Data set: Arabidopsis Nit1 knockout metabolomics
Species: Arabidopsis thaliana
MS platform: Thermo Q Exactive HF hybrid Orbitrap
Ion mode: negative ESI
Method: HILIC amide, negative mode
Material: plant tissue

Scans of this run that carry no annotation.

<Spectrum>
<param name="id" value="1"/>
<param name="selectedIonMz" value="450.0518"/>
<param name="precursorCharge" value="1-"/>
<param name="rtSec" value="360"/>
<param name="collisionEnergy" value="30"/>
<mzs>74.990 75.993 76.986 79.956 81.952 95.951 96.959 97.947 97.956 98.955 98.963 206.047 450.055</mzs>
<intensities>21 4 17 10 9 45 100 34 5 77 15 4 99</intensities>
</Spectrum>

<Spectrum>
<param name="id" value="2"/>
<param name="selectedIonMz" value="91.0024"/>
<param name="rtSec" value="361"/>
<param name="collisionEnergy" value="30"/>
<mzs>75.232 88.221</mzs>
<intensities>100 83</intensities>
</Spectrum>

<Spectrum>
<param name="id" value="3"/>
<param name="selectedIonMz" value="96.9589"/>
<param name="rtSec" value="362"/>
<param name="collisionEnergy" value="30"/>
<mzs>79.956 96.959</mzs>
<intensities>6 100</intensities>
</Spectrum>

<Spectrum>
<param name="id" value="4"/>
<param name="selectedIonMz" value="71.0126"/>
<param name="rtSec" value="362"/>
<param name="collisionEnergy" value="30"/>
<mzs>53.002 54.132 58.073 58.902 71.013</mzs>
<intensities>10 2 2 2 100</intensities>
</Spectrum>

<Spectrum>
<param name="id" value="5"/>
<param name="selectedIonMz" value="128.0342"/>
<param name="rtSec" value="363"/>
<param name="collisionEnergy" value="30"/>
<mzs>82.028 128.034</mzs>
<intensities>1 100</intensities>
</Spectrum>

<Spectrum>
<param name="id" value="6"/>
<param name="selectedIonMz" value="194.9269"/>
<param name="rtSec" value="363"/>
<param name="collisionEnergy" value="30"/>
<mzs>96.959</mzs>
<intensities>100</intensities>
</Spectrum>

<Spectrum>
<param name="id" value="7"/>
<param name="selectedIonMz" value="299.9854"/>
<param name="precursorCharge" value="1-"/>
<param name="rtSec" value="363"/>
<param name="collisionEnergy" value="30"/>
<mzs>57.974 106.140 131.015 241.003 299.985</mzs>
<intensities>10 7 6 100 8</intensities>
</Spectrum>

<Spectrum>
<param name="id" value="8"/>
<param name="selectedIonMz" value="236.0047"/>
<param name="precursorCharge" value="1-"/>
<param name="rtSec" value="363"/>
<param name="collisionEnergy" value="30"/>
<mzs>61.987 142.998</mzs>
<intensities>100 9</intensities>
</Spectrum>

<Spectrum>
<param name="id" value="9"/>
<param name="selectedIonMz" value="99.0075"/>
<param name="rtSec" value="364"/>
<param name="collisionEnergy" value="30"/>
<mzs>71.013 99.007</mzs>
<intensities>100 10</intensities>
</Spectrum>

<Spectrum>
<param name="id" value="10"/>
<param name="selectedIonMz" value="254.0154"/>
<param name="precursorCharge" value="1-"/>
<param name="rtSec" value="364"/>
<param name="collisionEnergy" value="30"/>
<mzs>61.987</mzs>
<intensities>100</intensities>
</Spectrum>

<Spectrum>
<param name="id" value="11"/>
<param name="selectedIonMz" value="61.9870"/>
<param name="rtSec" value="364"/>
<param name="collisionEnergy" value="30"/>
<mzs>61.987</mzs>
<intensities>100</intensities>
</Spectrum>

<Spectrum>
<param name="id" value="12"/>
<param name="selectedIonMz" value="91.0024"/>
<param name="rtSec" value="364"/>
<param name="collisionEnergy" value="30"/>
<mzs>62.508 78.805 85.645</mzs>
<intensities>88 100 90</intensities>
</Spectrum>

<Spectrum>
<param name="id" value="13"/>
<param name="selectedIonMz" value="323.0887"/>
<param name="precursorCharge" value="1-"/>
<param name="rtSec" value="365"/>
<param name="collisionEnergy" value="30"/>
<mzs>99.008 114.019 174.040 263.067 323.089</mzs>
<intensities>3 87 70 26 100</intensities>
</Spectrum>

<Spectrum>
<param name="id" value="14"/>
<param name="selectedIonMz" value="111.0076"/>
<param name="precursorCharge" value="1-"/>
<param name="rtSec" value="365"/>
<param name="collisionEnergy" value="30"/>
<mzs>55.018 63.110 77.621 83.013 111.008</mzs>
<intensities>25 4 4 100 16</intensities>
</Spectrum>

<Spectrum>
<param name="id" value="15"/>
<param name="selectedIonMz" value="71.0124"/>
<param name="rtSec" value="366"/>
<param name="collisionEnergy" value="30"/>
<mzs>53.002 61.985 63.468 68.997 71.013</mzs>
<intensities>9 2 2 2 100</intensities>
</Spectrum>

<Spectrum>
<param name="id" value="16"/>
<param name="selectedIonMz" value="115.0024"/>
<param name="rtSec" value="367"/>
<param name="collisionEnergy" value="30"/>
<mzs>51.824 67.615 71.013 115.002</mzs>
<intensities>13 13 100 12</intensities>
</Spectrum>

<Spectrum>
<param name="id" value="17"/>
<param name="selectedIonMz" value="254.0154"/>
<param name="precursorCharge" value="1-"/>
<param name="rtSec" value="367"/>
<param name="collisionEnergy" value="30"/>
<mzs>61.987</mzs>
<intensities>100</intensities>
</Spectrum>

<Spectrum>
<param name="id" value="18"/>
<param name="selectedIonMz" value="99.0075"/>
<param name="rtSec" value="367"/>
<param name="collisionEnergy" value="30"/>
<mzs>71.013 99.008</mzs>
<intensities>100 10</intensities>
</Spectrum>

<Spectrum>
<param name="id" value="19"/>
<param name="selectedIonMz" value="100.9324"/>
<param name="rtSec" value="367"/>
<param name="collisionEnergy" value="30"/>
<mzs>59.013 73.028 100.932</mzs>
<intensities>7 24 100</intensities>
</Spectrum>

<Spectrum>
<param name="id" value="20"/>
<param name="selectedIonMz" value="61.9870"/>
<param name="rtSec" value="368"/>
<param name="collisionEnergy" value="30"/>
<mzs>61.987</mzs>
<intensities>100</intensities>
</Spectrum>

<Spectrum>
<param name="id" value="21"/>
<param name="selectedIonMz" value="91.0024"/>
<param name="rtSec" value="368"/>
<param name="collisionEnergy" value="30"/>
<mzs>62.840 64.867 76.139</mzs>
<intensities>98 100 93</intensities>
</Spectrum>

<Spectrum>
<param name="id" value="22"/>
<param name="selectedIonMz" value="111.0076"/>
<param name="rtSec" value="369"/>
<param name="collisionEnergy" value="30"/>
<mzs>55.018 55.449 66.518 83.013 97.436 111.008</mzs>
<intensities>23 3 3 100 3 18</intensities>
</Spectrum>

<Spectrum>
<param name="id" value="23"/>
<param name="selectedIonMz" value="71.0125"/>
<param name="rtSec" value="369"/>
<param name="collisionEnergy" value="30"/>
<mzs>53.002 56.328 56.478 68.997 71.013</mzs>
<intensities>11 2 1 2 100</intensities>
</Spectrum>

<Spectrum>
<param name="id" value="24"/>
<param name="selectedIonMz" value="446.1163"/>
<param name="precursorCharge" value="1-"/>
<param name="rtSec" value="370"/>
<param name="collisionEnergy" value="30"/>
<mzs>74.990 79.956 95.951 96.959 446.116</mzs>
<intensities>27 13 35 100 89</intensities>
</Spectrum>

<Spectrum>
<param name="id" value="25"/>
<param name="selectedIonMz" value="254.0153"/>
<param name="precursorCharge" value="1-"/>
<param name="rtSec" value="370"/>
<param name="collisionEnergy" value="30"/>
<mzs>61.987</mzs>
<intensities>100</intensities>
</Spectrum>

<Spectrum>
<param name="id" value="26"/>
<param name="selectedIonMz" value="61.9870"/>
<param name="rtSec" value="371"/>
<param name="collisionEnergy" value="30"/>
<mzs>61.987</mzs>
<intensities>100</intensities>
</Spectrum>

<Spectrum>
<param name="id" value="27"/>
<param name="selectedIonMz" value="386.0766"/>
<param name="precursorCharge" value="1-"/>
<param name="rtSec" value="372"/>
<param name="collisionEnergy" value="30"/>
<mzs>194.049</mzs>
<intensities>100</intensities>
</Spectrum>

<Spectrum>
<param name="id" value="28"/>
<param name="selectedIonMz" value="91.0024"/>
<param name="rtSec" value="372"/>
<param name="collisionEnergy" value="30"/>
<mzs>84.173</mzs>
<intensities>100</intensities>
</Spectrum>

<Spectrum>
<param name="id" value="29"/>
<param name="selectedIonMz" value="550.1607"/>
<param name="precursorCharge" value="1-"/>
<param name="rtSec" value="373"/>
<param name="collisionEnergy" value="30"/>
<mzs>194.049</mzs>
<intensities>100</intensities>
</Spectrum>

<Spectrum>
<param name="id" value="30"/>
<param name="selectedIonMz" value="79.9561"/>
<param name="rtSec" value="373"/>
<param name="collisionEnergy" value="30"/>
<mzs>61.893 76.424 79.956</mzs>
<intensities>1 2 100</intensities>
</Spectrum>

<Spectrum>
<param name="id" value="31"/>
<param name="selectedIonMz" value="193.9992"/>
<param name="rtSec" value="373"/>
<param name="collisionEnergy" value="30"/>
<mzs>79.956 80.964 106.980</mzs>
<intensities>100 6 18</intensities>
</Spectrum>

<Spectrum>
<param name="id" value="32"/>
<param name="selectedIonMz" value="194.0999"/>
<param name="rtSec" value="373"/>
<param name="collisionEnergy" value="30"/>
<mzs>79.956 80.964 106.980</mzs>
<intensities>100 7 18</intensities>
</Spectrum>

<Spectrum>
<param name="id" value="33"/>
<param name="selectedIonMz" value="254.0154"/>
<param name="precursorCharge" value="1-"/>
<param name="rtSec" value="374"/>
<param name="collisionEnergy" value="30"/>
<mzs>61.987</mzs>
<intensities>100</intensities>
</Spectrum>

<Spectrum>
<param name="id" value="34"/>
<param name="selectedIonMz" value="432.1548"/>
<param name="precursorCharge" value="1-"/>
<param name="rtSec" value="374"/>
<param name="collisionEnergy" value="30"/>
<mzs>194.049</mzs>
<intensities>100</intensities>
</Spectrum>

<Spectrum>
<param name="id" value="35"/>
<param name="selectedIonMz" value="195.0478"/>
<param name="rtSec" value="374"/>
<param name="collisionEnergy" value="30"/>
<mzs>79.956 80.955 106.980 195.052</mzs>
<intensities>7 1 1 100</intensities>
</Spectrum>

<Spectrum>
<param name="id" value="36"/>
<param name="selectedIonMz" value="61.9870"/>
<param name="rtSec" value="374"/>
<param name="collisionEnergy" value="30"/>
<mzs>61.987</mzs>
<intensities>100</intensities>
</Spectrum>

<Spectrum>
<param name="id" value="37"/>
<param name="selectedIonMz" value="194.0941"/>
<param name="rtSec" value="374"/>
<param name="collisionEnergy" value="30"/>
<mzs>79.956 106.980</mzs>
<intensities>100 19</intensities>
</Spectrum>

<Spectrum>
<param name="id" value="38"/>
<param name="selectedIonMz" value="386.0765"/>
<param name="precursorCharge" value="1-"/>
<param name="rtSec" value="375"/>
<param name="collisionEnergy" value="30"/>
<mzs>194.049</mzs>
<intensities>100</intensities>
</Spectrum>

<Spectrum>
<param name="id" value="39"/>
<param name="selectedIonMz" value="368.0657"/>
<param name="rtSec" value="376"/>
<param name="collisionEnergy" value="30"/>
<mzs>194.049</mzs>
<intensities>100</intensities>
</Spectrum>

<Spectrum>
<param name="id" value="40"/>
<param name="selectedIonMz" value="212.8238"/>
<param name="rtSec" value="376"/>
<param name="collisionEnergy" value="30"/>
<mzs>63.037 63.961 64.969 73.024 80.062 142.004 147.100 149.116 201.102</mzs>
<intensities>20 28 100 18 19 22 30 44 19</intensities>
</Spectrum>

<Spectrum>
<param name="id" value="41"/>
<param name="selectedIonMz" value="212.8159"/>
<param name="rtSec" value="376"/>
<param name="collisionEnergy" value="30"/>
<mzs>63.961 64.969 86.945 147.100 149.116</mzs>
<intensities>18 100 16 26 84</intensities>
</Spectrum>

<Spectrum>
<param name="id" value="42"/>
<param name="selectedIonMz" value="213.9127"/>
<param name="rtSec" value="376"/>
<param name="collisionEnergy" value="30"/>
<mzs>56.476 66.965 120.632 133.717 148.112 169.459 208.634</mzs>
<intensities>25 100 26 31 55 34 25</intensities>
</Spectrum>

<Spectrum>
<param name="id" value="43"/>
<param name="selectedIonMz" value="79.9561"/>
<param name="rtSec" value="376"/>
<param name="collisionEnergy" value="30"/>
<mzs>50.078 73.997 79.956</mzs>
<intensities>3 3 100</intensities>
</Spectrum>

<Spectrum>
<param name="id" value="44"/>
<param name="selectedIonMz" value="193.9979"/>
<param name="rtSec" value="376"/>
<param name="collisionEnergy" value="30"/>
<mzs>79.956 80.964 106.980</mzs>
<intensities>100 7 16</intensities>
</Spectrum>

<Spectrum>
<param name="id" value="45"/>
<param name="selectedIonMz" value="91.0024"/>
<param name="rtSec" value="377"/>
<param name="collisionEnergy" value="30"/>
<mzs>52.011 57.216 88.050</mzs>
<intensities>93 100 88</intensities>
</Spectrum>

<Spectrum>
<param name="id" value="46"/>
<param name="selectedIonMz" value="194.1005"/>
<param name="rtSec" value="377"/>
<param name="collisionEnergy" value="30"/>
<mzs>79.956 106.980 194.099</mzs>
<intensities>100 17 9</intensities>
</Spectrum>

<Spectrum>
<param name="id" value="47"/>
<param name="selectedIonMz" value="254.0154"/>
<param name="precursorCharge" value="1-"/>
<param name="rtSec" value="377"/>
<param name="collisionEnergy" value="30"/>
<mzs>61.987</mzs>
<intensities>100</intensities>
</Spectrum>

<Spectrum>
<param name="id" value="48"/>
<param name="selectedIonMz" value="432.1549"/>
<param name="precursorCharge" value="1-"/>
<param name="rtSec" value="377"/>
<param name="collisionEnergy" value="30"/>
<mzs>194.049</mzs>
<intensities>100</intensities>
</Spectrum>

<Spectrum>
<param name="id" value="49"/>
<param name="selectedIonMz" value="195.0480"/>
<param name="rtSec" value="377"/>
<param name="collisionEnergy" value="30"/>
<mzs>79.956 80.956 106.980 195.052</mzs>
<intensities>6 1 1 100</intensities>
</Spectrum>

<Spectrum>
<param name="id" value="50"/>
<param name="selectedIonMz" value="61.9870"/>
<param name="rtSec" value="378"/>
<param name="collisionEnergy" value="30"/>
<mzs>61.987</mzs>
<intensities>100</intensities>
</Spectrum>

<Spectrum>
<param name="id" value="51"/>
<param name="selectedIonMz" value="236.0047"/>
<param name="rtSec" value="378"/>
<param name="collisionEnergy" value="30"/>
<mzs>61.987 120.045 142.998</mzs>
<intensities>100 3 9</intensities>
</Spectrum>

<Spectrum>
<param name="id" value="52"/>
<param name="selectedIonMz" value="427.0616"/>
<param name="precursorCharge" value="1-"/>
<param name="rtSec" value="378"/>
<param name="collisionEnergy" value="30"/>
<mzs>194.049</mzs>
<intensities>100</intensities>
</Spectrum>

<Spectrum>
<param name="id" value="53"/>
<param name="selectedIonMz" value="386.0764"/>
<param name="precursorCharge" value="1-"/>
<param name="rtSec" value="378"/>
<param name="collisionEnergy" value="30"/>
<mzs>194.049</mzs>
<intensities>100</intensities>
</Spectrum>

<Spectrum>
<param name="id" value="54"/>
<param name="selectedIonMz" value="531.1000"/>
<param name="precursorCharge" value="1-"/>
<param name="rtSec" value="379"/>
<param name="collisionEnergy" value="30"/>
<mzs>71.012 115.002 149.024 164.047 194.049 195.053 223.061</mzs>
<intensities>12 3 4 14 12 4 100</intensities>
</Spectrum>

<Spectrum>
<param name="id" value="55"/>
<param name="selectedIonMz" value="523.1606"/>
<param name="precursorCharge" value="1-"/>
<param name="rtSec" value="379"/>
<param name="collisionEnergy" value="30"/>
<mzs>194.049</mzs>
<intensities>100</intensities>
</Spectrum>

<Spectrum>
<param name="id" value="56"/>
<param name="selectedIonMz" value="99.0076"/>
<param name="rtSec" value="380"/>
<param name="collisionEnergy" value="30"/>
<mzs>50.149 71.013 99.008</mzs>
<intensities>4 100 8</intensities>
</Spectrum>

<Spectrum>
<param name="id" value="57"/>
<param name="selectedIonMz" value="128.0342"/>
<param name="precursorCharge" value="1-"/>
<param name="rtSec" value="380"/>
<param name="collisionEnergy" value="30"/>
<mzs>82.029 128.034</mzs>
<intensities>3 100</intensities>
</Spectrum>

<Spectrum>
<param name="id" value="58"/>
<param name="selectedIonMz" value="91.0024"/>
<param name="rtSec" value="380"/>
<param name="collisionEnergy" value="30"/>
<mzs>50.344 52.998 54.145 62.991</mzs>
<intensities>85 89 100 100</intensities>
</Spectrum>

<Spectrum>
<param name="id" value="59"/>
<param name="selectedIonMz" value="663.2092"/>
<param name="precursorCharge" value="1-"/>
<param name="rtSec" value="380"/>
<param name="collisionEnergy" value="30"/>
<mzs>194.049</mzs>
<intensities>100</intensities>
</Spectrum>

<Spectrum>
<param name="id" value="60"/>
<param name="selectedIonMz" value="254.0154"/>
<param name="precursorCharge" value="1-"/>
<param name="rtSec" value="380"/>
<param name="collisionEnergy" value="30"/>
<mzs>61.987</mzs>
<intensities>100</intensities>
</Spectrum>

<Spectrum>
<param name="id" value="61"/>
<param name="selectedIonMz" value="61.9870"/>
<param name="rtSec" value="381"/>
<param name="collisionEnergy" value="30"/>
<mzs>61.987</mzs>
<intensities>100</intensities>
</Spectrum>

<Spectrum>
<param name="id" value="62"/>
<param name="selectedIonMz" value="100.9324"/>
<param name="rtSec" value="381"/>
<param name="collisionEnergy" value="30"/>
<mzs>59.013 73.029 100.932</mzs>
<intensities>6 7 100</intensities>
</Spectrum>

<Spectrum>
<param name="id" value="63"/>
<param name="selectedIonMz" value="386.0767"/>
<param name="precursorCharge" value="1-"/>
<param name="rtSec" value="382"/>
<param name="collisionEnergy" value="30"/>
<mzs>194.049</mzs>
<intensities>100</intensities>
</Spectrum>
